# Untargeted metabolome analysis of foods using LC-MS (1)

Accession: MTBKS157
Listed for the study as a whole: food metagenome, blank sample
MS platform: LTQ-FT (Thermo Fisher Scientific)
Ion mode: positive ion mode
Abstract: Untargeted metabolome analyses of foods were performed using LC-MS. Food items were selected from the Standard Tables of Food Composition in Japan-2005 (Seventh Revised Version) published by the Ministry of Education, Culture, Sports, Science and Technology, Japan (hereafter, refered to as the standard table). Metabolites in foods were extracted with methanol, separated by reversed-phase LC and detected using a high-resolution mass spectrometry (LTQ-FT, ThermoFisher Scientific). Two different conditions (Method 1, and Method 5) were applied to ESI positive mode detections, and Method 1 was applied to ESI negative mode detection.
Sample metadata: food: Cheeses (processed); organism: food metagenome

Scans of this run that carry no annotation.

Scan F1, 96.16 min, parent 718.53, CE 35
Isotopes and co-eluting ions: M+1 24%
{"Mz": [576.434,577.641], "i": [100,21]}

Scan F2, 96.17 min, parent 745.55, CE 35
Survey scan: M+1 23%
{"Mz": [602.579,603.557,604.653], "i": [13,33,100]}

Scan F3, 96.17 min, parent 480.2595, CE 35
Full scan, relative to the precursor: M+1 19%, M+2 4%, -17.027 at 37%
{"Mz": [463.272], "i": [100]}

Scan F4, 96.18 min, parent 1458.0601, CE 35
{"Mz": [639.895,738.505,739.867,860.904,963.834,1008.087,1035.850,1440.854], "i": [21,9,38,16,12,16,23,100]}

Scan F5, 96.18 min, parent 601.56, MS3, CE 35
{"Mz": [171.090,172.912,175.150,189.173,190.983,205.201,207.210,213.135,217.114,221.164,233.255,237.023,245.342,247.027,263.293,265.217,301.282,303.514,319.406,321.509,339.349,403.681,415.422,425.501,491.449,509.627,527.587,545.354], "i": [3,3,8,6,2,5,2,8,3,7,3,3,34,16,60,100,4,5,44,10,14,2,2,4,5,16,43,5]}

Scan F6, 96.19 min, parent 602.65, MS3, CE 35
{"Mz": [177.171,190.131,201.198,220.791,233.344,241.114,243.219,247.384,248.430,263.325,264.412,265.350,266.381,278.393,302.104,319.149,320.304,321.459,335.508,337.282,340.369,404.628,430.508,468.483,492.652,510.741,528.537,546.442], "i": [15,15,11,25,12,16,27,11,22,82,39,87,100,13,35,83,24,17,36,34,24,22,12,17,11,14,37,34]}

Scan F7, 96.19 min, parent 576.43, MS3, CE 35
{"Mz": [163.253,192.234,195.353,221.054,222.149,238.116,239.123,240.055,241.341,244.656,245.449,246.445,249.411,263.320,264.349,274.065,283.411,305.322,313.227,314.391,319.453,320.440,376.348,390.788,403.335,501.511,502.572,530.777], "i": [21,17,9,7,11,10,86,46,15,11,34,35,15,54,100,11,5,6,8,7,35,43,13,17,8,23,74,6]}

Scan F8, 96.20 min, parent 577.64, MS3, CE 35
{"Mz": [163.271,179.941,189.926,192.208,210.175,235.369,237.408,239.103,240.103,245.006,246.580,249.287,252.379,263.542,264.275,265.272,297.231,313.451,314.053,319.395,320.422,335.374,339.420,350.525,502.804,503.938,520.501,521.683], "i": [12,26,18,14,18,13,33,20,39,22,48,35,16,48,100,42,12,12,14,14,92,15,17,31,30,53,46,39]}

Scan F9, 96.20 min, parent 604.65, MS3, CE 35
{"Mz": [201.084,245.345,247.219,250.219,263.507,264.339,265.204,266.303,267.288,320.504,322.987,340.470,370.504,417.947,421.537,493.666,494.682,529.955,530.620,548.494], "i": [37,69,48,71,23,11,72,100,37,61,29,61,33,25,18,17,61,95,39,12]}

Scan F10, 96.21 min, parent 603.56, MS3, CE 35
{"Mz": [190.162,192.395,209.036,249.407,263.308,264.198,265.178,266.777,285.415,290.581,320.540,528.821,529.529], "i": [15,27,9,20,100,63,17,59,15,19,98,34,39]}

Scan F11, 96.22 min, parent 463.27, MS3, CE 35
{"Mz": [149.049,193.022,211.089,217.211,229.135,235.127,279.222,377.304,427.377,445.212], "i": [15,32,3,2,8,31,3,100,4,5]}

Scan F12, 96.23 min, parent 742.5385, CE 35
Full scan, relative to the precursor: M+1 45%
{"Mz": [601.536], "i": [100]}

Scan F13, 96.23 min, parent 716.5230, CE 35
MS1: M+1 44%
{"Mz": [575.531], "i": [100]}

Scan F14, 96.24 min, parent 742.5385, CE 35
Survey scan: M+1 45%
{"Mz": [601.556,602.540], "i": [100,61]}

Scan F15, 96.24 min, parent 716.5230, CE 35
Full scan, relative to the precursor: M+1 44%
{"Mz": [575.541,576.497], "i": [100,5]}

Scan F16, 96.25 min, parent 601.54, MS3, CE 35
{"Mz": [171.049,175.093,176.980,199.173,201.326,203.297,205.074,209.442,215.360,219.256,221.123,245.292,247.241,249.284,263.284,265.306,277.196,279.387,285.263,319.347,321.342,339.220,429.599,509.639,519.628,527.521,545.728,583.452], "i": [8,6,4,4,4,10,4,3,4,5,9,12,25,13,60,100,3,5,3,55,16,3,3,12,4,24,12,4]}

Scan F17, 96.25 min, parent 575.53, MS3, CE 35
{"Mz": [162.476,175.078,177.044,178.931,185.067,191.341,199.195,200.796,203.555,207.115,221.227,235.280,237.232,238.999,245.232,249.130,257.148,263.198,277.187,297.305,301.346,313.393,315.307,319.356,335.572,465.682,483.737,501.556], "i": [9,13,4,7,6,10,16,3,5,11,13,9,8,74,35,12,5,100,10,16,9,23,5,88,28,7,10,89]}

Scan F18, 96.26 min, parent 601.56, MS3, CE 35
{"Mz": [173.109,181.259,183.250,185.151,188.957,191.101,193.422,199.337,201.090,213.232,215.003,219.233,245.438,247.118,249.381,259.483,263.225,265.277,301.509,319.375,335.628,339.385,373.749,391.450,397.566,509.431,527.686,583.645], "i": [8,4,23,8,8,4,23,7,5,4,4,6,5,20,3,5,92,100,4,97,3,3,12,12,26,11,36,7]}

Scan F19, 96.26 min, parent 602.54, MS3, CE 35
{"Mz": [173.362,190.128,194.129,203.229,232.223,235.333,246.369,247.398,249.249,263.274,264.539,265.338,266.264,276.420,280.268,301.353,303.338,319.389,320.485,322.373,327.409,335.528,351.661,418.596,509.908,527.581,528.246,546.649], "i": [7,12,8,11,8,8,8,23,14,78,27,100,38,6,6,10,8,52,21,10,19,6,6,6,5,21,14,6]}

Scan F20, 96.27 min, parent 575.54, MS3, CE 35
{"Mz": [175.180,189.173,207.099,221.309,235.199,238.561,239.236,243.282,245.162,247.296,249.240,263.260,265.489,273.210,295.207,297.307,301.310,313.563,319.398,321.330,328.564,335.413,359.535,465.436,473.176,501.562,519.491,557.344], "i": [16,9,11,5,7,12,33,7,33,4,9,74,11,5,4,9,19,10,100,8,4,7,4,10,4,47,16,4]}

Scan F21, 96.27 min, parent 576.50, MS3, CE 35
{"Mz": [165.163,175.365,189.169,191.198,200.255,203.256,213.637,221.212,227.368,239.014,242.306,243.202,245.383,249.038,263.259,264.198,295.226,313.493,319.422,320.388,321.269,361.400,420.169,483.665,501.547,502.674,519.546,558.544], "i": [5,15,11,7,6,7,5,10,19,41,5,7,6,4,100,18,8,12,61,5,5,6,6,7,34,4,6,8]}

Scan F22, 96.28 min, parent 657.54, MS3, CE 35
{"Mz": [184.046,316.321,474.344,475.017,598.440], "i": [23,19,61,2,100]}

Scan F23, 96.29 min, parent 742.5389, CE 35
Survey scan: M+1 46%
{"Mz": [601.598], "i": [100]}

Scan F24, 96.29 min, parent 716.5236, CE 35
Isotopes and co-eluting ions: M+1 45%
{"Mz": [575.506], "i": [100]}

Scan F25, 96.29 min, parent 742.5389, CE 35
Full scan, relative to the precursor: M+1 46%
{"Mz": [601.544,602.558], "i": [100,18]}

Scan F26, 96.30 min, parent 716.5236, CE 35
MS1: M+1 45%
{"Mz": [575.534,576.508], "i": [100,37]}

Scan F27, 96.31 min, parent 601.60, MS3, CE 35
{"Mz": [171.012,177.098,181.135,187.215,189.210,191.443,199.144,215.199,237.298,245.305,247.185,249.270,259.267,263.285,265.289,283.297,291.365,319.294,321.313,323.470,335.198,337.264,401.233,415.448,491.723,509.494,527.642,545.389], "i": [5,7,10,3,7,3,8,3,7,10,16,10,4,72,100,4,4,43,15,8,5,11,11,9,13,28,42,18]}

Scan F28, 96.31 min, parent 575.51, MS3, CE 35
{"Mz": [171.216,175.108,176.958,178.969,188.995,190.989,193.110,205.404,207.558,215.191,221.195,235.350,239.169,241.424,245.363,263.300,265.469,301.269,313.273,319.413,335.422,353.181,455.629,483.659,501.585,519.586], "i": [6,8,6,3,16,2,4,3,4,4,16,2,38,3,30,100,2,6,7,47,8,2,6,3,44,17]}

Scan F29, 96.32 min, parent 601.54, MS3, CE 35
{"Mz": [187.277,189.241,199.324,201.122,205.383,213.414,217.170,227.359,229.056,235.189,241.534,245.337,247.171,249.173,263.318,265.380,283.287,301.309,319.386,321.499,339.273,374.813,387.680,415.131,473.785,509.572,527.501,583.812], "i": [6,13,14,3,3,2,3,7,4,5,4,40,29,8,49,100,4,9,34,24,8,3,3,5,2,15,23,3]}

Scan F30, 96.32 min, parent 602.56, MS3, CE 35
{"Mz": [171.153,175.169,203.199,213.118,217.212,221.087,235.303,237.360,245.177,247.297,249.158,255.287,263.248,264.399,265.274,266.223,301.191,319.305,320.409,321.354,339.468,415.613,417.246,527.917,528.771,545.572,546.559,565.265], "i": [10,17,12,8,12,6,17,7,26,30,11,12,73,9,93,30,7,100,7,19,19,15,8,57,6,8,8,6]}

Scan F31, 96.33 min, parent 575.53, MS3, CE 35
{"Mz": [171.146,175.333,188.993,201.175,202.884,209.354,213.011,217.140,239.146,243.495,245.404,255.156,261.308,263.320,277.352,291.490,295.331,301.316,313.563,317.469,319.346,335.187,355.638,403.671,483.326,501.606,519.487,557.167], "i": [4,7,11,7,5,10,7,4,53,6,27,5,10,75,13,5,4,16,7,5,100,4,7,4,12,43,9,4]}

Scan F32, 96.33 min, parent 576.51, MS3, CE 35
{"Mz": [175.048,177.238,187.193,189.202,190.936,198.986,213.246,221.306,227.021,235.270,237.096,239.029,245.235,263.296,265.304,273.179,277.157,291.422,295.389,297.113,301.309,313.257,319.283,335.354,374.533,483.715,501.473,519.591], "i": [7,5,7,11,6,6,4,4,3,7,3,36,30,89,6,5,4,3,3,4,5,12,100,5,3,4,37,11]}

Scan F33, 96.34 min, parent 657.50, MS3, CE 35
{"Mz": [184.148,236.044,250.148,264.282,395.190,474.458,598.485,639.179], "i": [8,5,10,6,4,46,100,9]}

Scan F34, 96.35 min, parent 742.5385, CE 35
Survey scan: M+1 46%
{"Mz": [601.518], "i": [100]}

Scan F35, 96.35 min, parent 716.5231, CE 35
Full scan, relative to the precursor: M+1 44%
{"Mz": [575.510], "i": [100]}

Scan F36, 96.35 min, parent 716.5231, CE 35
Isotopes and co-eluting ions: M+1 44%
{"Mz": [575.523,576.582], "i": [100,9]}

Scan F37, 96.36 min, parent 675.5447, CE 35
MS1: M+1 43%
{"Mz": [251.731,598.319,657.524,658.332], "i": [3,5,100,6]}

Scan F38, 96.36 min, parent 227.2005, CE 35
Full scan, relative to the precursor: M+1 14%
{"Mz": [129.021,143.070,157.050,171.064,185.042,191.103,209.101], "i": [2,5,5,4,2,21,100]}

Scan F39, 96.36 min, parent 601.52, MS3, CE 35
{"Mz": [175.154,177.167,185.132,189.032,201.342,203.225,207.171,213.352,219.105,221.256,245.373,247.293,249.398,263.277,265.213,299.527,303.558,319.205,321.277,323.480,339.438,405.401,415.493,435.604,509.549,525.701,527.625,545.449], "i": [11,6,2,3,4,5,4,5,3,4,12,23,5,51,100,3,2,24,7,8,11,3,3,3,5,3,17,6]}

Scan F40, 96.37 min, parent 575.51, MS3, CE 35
{"Mz": [162.929,173.071,175.017,179.352,185.228,191.328,203.204,215.272,217.335,221.118,238.334,239.162,241.241,245.222,247.186,249.366,263.327,265.325,277.352,283.296,297.288,301.324,313.494,319.299,431.167,483.569,501.636,519.647], "i": [6,7,25,7,5,5,15,5,11,7,7,48,5,62,5,32,94,5,8,5,7,13,20,100,6,9,23,13]}

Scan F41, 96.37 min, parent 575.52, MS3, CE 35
{"Mz": [171.233,175.278,179.191,181.250,189.068,193.112,212.807,213.408,215.417,217.278,221.343,231.299,235.009,238.690,239.293,245.268,247.259,251.418,255.276,263.149,277.218,293.257,295.175,319.240,321.202,483.547,501.548,519.629], "i": [6,14,12,17,41,20,17,8,13,8,14,13,15,40,48,38,12,5,10,100,7,8,23,96,10,24,57,24]}

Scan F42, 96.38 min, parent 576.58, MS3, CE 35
{"Mz": [171.089,189.071,199.170,201.089,203.300,213.398,219.319,220.950,235.242,237.208,239.015,241.311,245.182,251.333,263.289,265.275,273.025,277.453,295.309,297.451,303.190,313.389,317.152,319.387,365.842,389.627,501.459,519.336], "i": [13,18,11,7,7,4,7,4,6,5,59,6,12,4,97,7,8,11,4,8,4,7,7,100,4,9,30,29]}

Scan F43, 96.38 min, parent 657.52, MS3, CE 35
{"Mz": [176.243,184.052,280.393,474.530,559.810,598.364], "i": [4,7,25,28,6,100]}

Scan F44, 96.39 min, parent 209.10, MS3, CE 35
{"Mz": [94.956,96.924,108.969,110.979,120.984,122.958,135.089,149.142,191.119], "i": [4,2,4,2,3,2,6,5,100]}

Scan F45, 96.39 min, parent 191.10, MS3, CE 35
{"Mz": [81.074,93.160,95.003,106.975,108.976,121.002,123.079,135.046,149.160,163.123], "i": [4,7,22,8,19,30,9,100,54,7]}

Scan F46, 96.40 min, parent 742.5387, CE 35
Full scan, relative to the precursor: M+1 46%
{"Mz": [601.561,602.997,603.633], "i": [8,47,100]}

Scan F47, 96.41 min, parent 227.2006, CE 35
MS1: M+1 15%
{"Mz": [128.951,143.066,157.027,171.134,191.127,209.108], "i": [2,5,5,5,25,100]}

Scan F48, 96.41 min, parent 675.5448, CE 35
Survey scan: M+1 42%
{"Mz": [330.152,416.128,450.029,535.688,571.275,598.344,599.544,631.326,657.545,658.411,659.135], "i": [3,3,7,6,3,14,18,7,40,100,25]}

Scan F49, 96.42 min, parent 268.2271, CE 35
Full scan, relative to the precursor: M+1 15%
{"Mz": [95.981,110.039,123.839,185.170,209.135,211.096,222.098,223.987,239.248,250.085], "i": [32,43,29,29,41,88,100,70,58,78]}

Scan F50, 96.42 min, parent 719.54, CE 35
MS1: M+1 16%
{"Mz": [575.574,576.553,577.573,578.537], "i": [8,20,100,82]}

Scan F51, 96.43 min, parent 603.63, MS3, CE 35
{"Mz": [175.236,176.331,177.104,178.210,191.290,197.177,204.094,216.220,217.198,221.060,246.264,249.366,250.461,264.266,265.301,266.355,267.354,280.534,320.168,321.280,322.246,322.883,338.442,339.250,439.990,443.502,511.443,529.776], "i": [20,22,23,41,29,30,29,13,18,26,59,51,10,48,93,73,87,28,100,23,11,22,20,59,69,25,20,53]}
